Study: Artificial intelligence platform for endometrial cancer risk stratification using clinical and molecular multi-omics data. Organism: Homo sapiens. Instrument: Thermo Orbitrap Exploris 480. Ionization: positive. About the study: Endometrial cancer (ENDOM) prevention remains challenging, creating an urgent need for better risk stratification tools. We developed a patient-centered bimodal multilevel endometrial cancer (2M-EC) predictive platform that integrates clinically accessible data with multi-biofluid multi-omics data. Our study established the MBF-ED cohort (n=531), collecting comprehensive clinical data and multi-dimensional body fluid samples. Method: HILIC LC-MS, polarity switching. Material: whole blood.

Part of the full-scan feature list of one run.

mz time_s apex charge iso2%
87.177 156 2.2e6 - -
132.102 156 1.9e6 - -
86.729 156 1.9e6 - -
92.510 156 1.8e6 - -
92.846 156 1.8e6 - -
724.528 156 1.7e6 - -
100.076 156 1.6e6 - -
357.279 156 1.6e6 - -
333.145 156 1.4e6 - -
88.402 156 1.2e6 - -
274.274 156 1.2e6 - -
90.179 157 4.7e6 - -
820.583 157 4.5e6 - -
200.237 157 3.5e6 - -
88.290 157 2.3e6 - -
846.537 157 2.3e6 - -
208.170 157 2.2e6 - -
807.475 157 1.7e6 - -
750.543 157 1.7e6 - -
870.601 157 1.5e6 - -
85.176 157 1.5e6 - -
807.496 157 1.3e6 - -
85.287 157 1.1e6 - -
92.621 157 1.0e6 - -
845.529 158 2.1e6 - -
848.557 158 1.5e6 - -
406.151 158 1.2e6 - -
785.494 158 8.8e5 - -
91.054 158 9.5e5 - -
740.463 160 5.9e6 - -
820.526 160 5.4e6 1 -
844.525 160 4.6e6 - -
89.955 160 4.3e6 - -
794.569 160 3.4e6 - -
821.586 160 3.2e6 1 -
793.556 160 2.8e6 - -
839.634 160 2.4e6 - -
496.339 160 2.3e6 - -
815.627 160 2.2e6 - -
752.559 160 1.8e6 - -
781.510 160 1.7e6 - -
89.395 160 1.4e6 - -
201.644 160 1.1e6 - -
783.478 160 3.3e6 - -
802.535 160 2.6e6 - -
85.399 160 2.2e6 - -
792.551 162 4.8e6 - -
195.644 162 1.6e6 - -
86.729 162 5.0e6 - -
768.553 162 4.9e6 1 -
87.512 162 4.5e6 - -
798.596 162 3.0e6 - -
772.621 162 2.1e6 - -
125.000 162 1.6e6 - -
87.624 162 1.2e6 - -
822.538 164 2.3e6 - -
784.678 164 2.0e6 - -
740.559 164 2.0e6 - -
245.077 164 1.8e6 - -
754.574 164 1.5e6 - -
267.059 164 9.8e5 - -
84.621 165 2.4e6 - -
770.567 165 4.6e6 1 -
784.489 165 3.8e6 - -
786.505 165 1.9e6 - -
473.363 165 1.3e6 - -
84.510 166 5.7e6 - -
796.525 166 5.2e6 1 -
189.644 166 2.0e6 - -
357.279 166 1.5e6 - -
757.601 166 1.2e6 - -
760.672 166 1.2e6 - -
746.567 167 4.0e6 - -
84.062 167 3.8e6 - -
578.486 167 1.6e6 - -
766.535 167 1.6e6 - -
752.520 167 1.5e6 - -
730.578 167 1.5e6 - -
405.373 167 1.2e6 - -
189.895 167 1.1e6 - -
84.509 167 3.1e6 - -
505.425 167 1.5e6 - -
718.576 167 1.2e6 - -
86.097 168 3.1e6 - -
401.261 168 1.2e6 - -
288.254 168 1.2e6 - -
465.357 168 1.0e6 - -
81.171 168 8.8e5 - -
422.327 169 1.1e6 - -
81.395 169 9.3e5 - -
774.562 169 1.6e6 1 -
391.357 169 1.1e6 - -
415.357 169 9.9e5 - -
399.329 169 9.1e5 - -
463.341 169 8.5e5 - -
521.420 170 6.0e6 1 -
112.051 170 1.9e6 - -
559.472 170 1.5e6 1 -
464.283 170 9.8e5 - -
263.237 170 8.8e5 - -
579.496 170 8.5e5 - -
280.235 170 8.3e5 - -
95.086 170 7.0e5 - -
499.378 170 6.8e5 - -
174.079 170 6.2e5 - -
81.070 170 5.9e5 - -
89.731 170 5.6e5 - -
125.071 171 9.0e5 - -
115.050 171 2.5e6 - -
155.154 171 1.6e6 - -
704.521 171 1.1e6 - -
99.055 171 1.1e6 - -
504.412 171 9.1e5 - -
445.331 171 8.1e5 - -
122.071 171 5.9e5 - -
558.461 171 5.8e5 - -
555.056 171 5.8e5 - -
398.326 172 2.8e6 - -
154.061 172 2.3e6 - -
706.539 172 2.1e6 1 -
729.591 172 1.9e6 1 -
519.405 172 1.7e6 - -
822.563 172 1.2e6 1 -
403.357 172 1.0e6 - -
173.071 172 9.7e5 - -
247.093 172 8.5e5 - -
591.461 172 7.0e5 - -
826.595 172 6.8e5 - -
431.352 172 6.2e5 - -
727.574 172 6.2e5 - -
721.478 172 5.8e5 - -
502.397 172 5.8e5 - -
485.399 172 5.7e5 - -
701.559 173 5.5e6 - -
798.567 173 1.3e6 1 -
218.093 173 1.1e6 - -
237.149 173 1.1e6 - -
333.144 173 8.5e5 - -
489.356 173 7.8e5 - -
104.107 173 5.4e5 - -
110.035 173 1.9e6 - -
119.035 173 1.6e6 - -
615.459 173 1.2e6 - -
273.085 173 1.1e6 - -
619.491 173 9.5e5 - -
94.040 173 7.6e5 - -
790.561 173 6.9e5 - -
872.076 173 5.7e5 - -
618.478 173 5.1e5 - -
331.205 174 4.7e6 1 -
703.574 174 2.8e6 1 -
714.065 174 1.2e6 - -
772.548 174 1.1e6 - -
145.076 174 8.8e5 - -
81.045 174 5.9e5 - -
710.072 175 8.2e5 - -
821.069 175 7.5e5 - -
828.556 175 5.1e5 - -
820.525 175 1.4e6 1 -
423.275 175 9.2e5 - -
844.525 175 6.9e5 - -
414.762 175 5.1e5 - -
702.563 176 2.4e6 - -
828.514 176 1.8e6 1 -
396.311 176 1.3e6 - -
551.061 176 9.3e5 - -
561.412 177 1.7e6 1 -
617.475 177 1.0e6 - -
874.072 177 9.2e5 - -
981.410 177 6.3e5 - -
175.002 177 2.3e6 - -
563.428 177 8.3e5 - -
268.104 177 6.2e5 - -
112.896 177 6.1e5 - -
725.556 177 5.6e5 - -
251.109 178 1.1e6 - -
181.010 178 1.0e6 - -
875.072 178 8.3e5 - -
99.043 178 7.5e5 - -
559.397 178 6.2e5 - -
100.076 178 5.4e5 - -
174.185 179 1.6e6 - -
723.540 179 1.5e6 - -
152.022 179 1.2e6 - -
249.108 179 1.2e6 - -
72.045 179 1.0e6 - -
394.295 179 9.9e5 - -
739.514 179 5.9e5 - -
872.542 180 1.2e6 - -
104.082 180 5.6e5 - -
372.311 181 1.5e6 - -
872.075 181 8.2e5 - -
114.056 181 1.9e6 - -
445.288 181 9.3e5 2 -
163.042 181 9.1e5 - -
169.134 181 8.5e5 - -
181.053 182 1.8e6 - -
114.082 182 1.6e6 - -
114.038 182 7.2e5 - -
776.576 183 8.9e5 1 -
821.068 183 7.2e5 - -
579.497 183 6.6e5 1 -
774.564 184 1.7e6 1 -
673.527 184 6.6e5 - -
675.543 185 7.8e5 - -
472.342 185 5.2e5 - -
454.389 185 1.1e6 - -
137.042 186 3.2e6 - -
749.515 187 6.2e5 1 -
448.342 187 1.6e6 1 -
452.374 187 6.7e5 - -
375.262 187 5.1e5 2 -
428.375 188 3.3e6 1 -
508.376 188 1.2e6 - -
450.357 188 9.8e5 - -
406.151 188 9.6e5 1 -
128.143 189 9.0e5 - -
141.139 191 1.0e6 - -
389.341 191 5.3e5 1 -
572.335 191 5.6e5 1 -
422.326 193 1.5e6 1 -
226.082 193 1.3e6 - -
449.363 193 5.7e5 - -
398.326 194 4.2e6 1 -
112.051 194 1.4e6 - -
405.373 194 8.0e5 1 -
379.284 194 7.2e5 1 -
472.342 194 6.5e5 1 -
476.373 194 5.8e5 - -
454.389 195 1.8e6 1 -
539.430 195 6.8e5 1 -
403.357 195 6.2e5 - -
474.359 195 5.1e5 - -
448.342 196 3.7e6 1 -
396.311 196 1.8e6 - -
452.374 196 1.6e6 1 -
556.441 196 7.3e5 - -
600.468 196 7.0e5 - -
688.520 196 5.1e5 - -
428.375 197 5.5e6 1 6
450.358 197 1.9e6 1 -
523.436 197 1.1e6 - -
505.425 197 8.8e5 1 -
386.327 197 7.3e5 - -
727.575 197 6.7e5 1 -
288.254 197 5.8e5 - -
372.311 198 2.7e6 1 -
74.097 198 2.5e6 - -
170.092 198 7.7e5 - -
446.327 198 5.1e5 1 -
729.590 199 1.9e6 - -
281.248 199 6.5e5 - -
557.457 199 5.6e5 - -
116.107 200 3.4e6 1 -
422.326 200 3.2e6 - -
597.234 200 5.7e5 1 -
414.358 200 5.7e5 - -
263.237 200 5.2e5 - -
703.574 201 4.4e6 1 13
314.179 201 6.9e5 - -
980.079 201 6.7e5 - -
210.185 201 6.0e5 - -
908.744 201 5.9e5 - -
811.668 202 1.7e6 1 -
556.442 202 1.4e6 - -
512.416 202 1.4e6 - -
688.520 202 1.4e6 - -
600.468 202 1.3e6 - -
732.548 202 1.3e6 1 -
776.573 202 1.0e6 - -
423.329 202 8.8e5 - -
468.390 202 8.0e5 - -
333.145 202 7.8e5 - -
809.651 202 6.9e5 1 -
496.291 202 6.5e5 - -
223.169 202 5.8e5 - -
716.550 202 5.3e5 - -
675.543 203 1.4e6 1 -
126.066 203 7.6e5 - -
785.652 203 6.3e5 - -
590.453 203 5.4e5 - -
553.407 203 5.1e5 - -
396.311 203 3.8e6 1 -
394.295 203 2.2e6 1 -
508.376 203 1.7e6 - -
877.068 203 8.3e5 - -
908.076 203 6.8e5 - -
909.409 203 5.7e5 - -
384.311 203 5.2e5 - -
997.746 203 5.2e5 - -
757.621 204 6.3e5 - -
358.295 205 3.9e6 1 -
566.321 205 8.7e5 - -
271.242 205 6.9e5 - -
439.146 205 6.3e5 - -
517.389 205 6.0e5 - -
95.086 205 5.9e5 - -
910.741 205 5.9e5 - -
372.311 205 5.0e6 1 -
392.279 205 1.4e6 - -
494.361 205 6.2e5 - -
999.745 205 5.6e5 - -
537.414 205 5.3e5 - -
729.590 206 3.8e6 1 23
713.067 206 2.5e6 - -
338.050 206 1.9e6 - -
873.074 206 1.4e6 - -
615.245 206 7.2e5 - -
444.056 206 7.1e5 - -
605.064 206 5.8e5 - -
342.044 206 5.5e5 - -
437.148 207 2.8e6 1 -
524.318 207 1.8e6 - -
317.189 207 1.4e6 - -
522.303 207 1.3e6 - -
524.438 207 1.2e6 - -
727.575 207 1.2e6 - -
562.422 207 7.8e5 - -
429.336 207 7.1e5 - -
131.094 207 5.3e5 - -
715.064 207 1.5e6 - -
482.351 207 1.1e6 - -
819.073 207 9.1e5 - -
249.185 207 8.7e5 - -
527.332 207 5.3e5 - -
711.069 208 2.0e6 - -
714.065 208 1.9e6 - -
141.066 208 1.4e6 - -
177.044 208 1.4e6 - -
551.062 208 1.2e6 - -
88.112 208 6.8e5 - -
127.098 208 6.0e5 - -
77.951 208 5.7e5 - -
251.201 208 5.4e5 - -
159.076 209 2.6e6 - -
179.041 209 1.4e6 - -
552.061 209 1.4e6 - -
180.088 209 9.6e5 - -
821.735 209 9.1e5 - -
120.081 209 8.0e5 - -
340.047 209 1.4e6 - -
675.543 210 3.4e6 1 -
535.398 210 1.2e6 - -
129.066 210 1.1e6 - -
124.085 210 8.0e5 - -
221.154 210 7.4e5 - -
330.264 211 2.6e6 - -
356.279 211 2.3e6 - -
520.381 211 2.7e6 - -
209.117 211 2.4e6 - -
520.405 211 1.6e6 - -
277.216 211 1.2e6 - -
564.438 211 1.2e6 - -
366.264 212 2.7e6 - -
127.050 212 2.7e6 - -
124.085 212 2.6e6 - -
188.071 212 2.5e6 - -
74.097 212 2.4e6 - -
185.071 213 1.3e6 - -
210.079 213 5.2e6 - -
340.248 215 6.2e6 - -
315.236 215 6.0e6 - -
1005.686 215 5.4e6 - -
1037.654 215 4.9e6 1 -
552.401 215 4.9e6 - -
990.659 215 4.1e6 - -
125.000 215 3.7e6 - -
627.533 215 2.8e6 - -
466.329 215 2.6e6 - -
520.391 216 6.2e6 - -
112.853 216 5.1e6 - -
124.085 216 3.9e6 - -
1087.671 216 2.9e6 - -
115.520 216 1.7e6 - -
110.298 217 4.2e6 - -
1088.676 217 3.7e6 - -
130.086 217 2.5e6 - -
98.984 217 2.3e6 - -
538.386 218 4.0e6 - -
113.301 218 3.4e6 - -
1091.702 219 5.2e6 - -
560.312 219 4.8e6 - -
566.322 219 4.6e6 - -
508.340 220 6.1e6 - -
742.475 221 5.5e6 - -
258.110 221 4.2e6 - -
500.350 221 3.1e6 - -
302.233 221 2.3e6 - -
110.298 222 5.8e6 - -
112.853 222 5.1e6 - -
124.086 222 4.4e6 - -
112.965 222 3.4e6 - -
110.409 222 2.1e6 - -
313.274 223 5.4e6 - -
1003.709 224 5.3e6 - -
977.696 225 5.9e6 1 -
516.305 226 4.2e6 - -
504.307 226 4.1e6 - -
480.344 226 3.9e6 1 -
492.309 226 2.4e6 - -
